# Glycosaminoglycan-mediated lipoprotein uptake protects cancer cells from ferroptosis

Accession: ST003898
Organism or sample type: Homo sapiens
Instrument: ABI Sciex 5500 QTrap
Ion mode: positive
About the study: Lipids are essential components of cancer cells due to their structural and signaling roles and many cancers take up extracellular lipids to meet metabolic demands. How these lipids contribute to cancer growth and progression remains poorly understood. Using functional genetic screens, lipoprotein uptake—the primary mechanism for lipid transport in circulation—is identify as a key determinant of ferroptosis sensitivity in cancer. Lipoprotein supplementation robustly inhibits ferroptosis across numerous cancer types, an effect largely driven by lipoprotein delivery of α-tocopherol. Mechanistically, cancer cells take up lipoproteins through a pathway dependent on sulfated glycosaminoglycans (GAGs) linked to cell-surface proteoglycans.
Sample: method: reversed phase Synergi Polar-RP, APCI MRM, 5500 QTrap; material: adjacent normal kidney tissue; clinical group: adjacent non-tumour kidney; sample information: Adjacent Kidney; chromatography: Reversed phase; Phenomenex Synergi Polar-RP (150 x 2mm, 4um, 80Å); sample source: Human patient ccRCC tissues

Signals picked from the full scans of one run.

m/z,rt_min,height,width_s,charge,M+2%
185.100,4.17,8.0e1,3,-,-
81.000,7.60,8.0e1,5,-,-
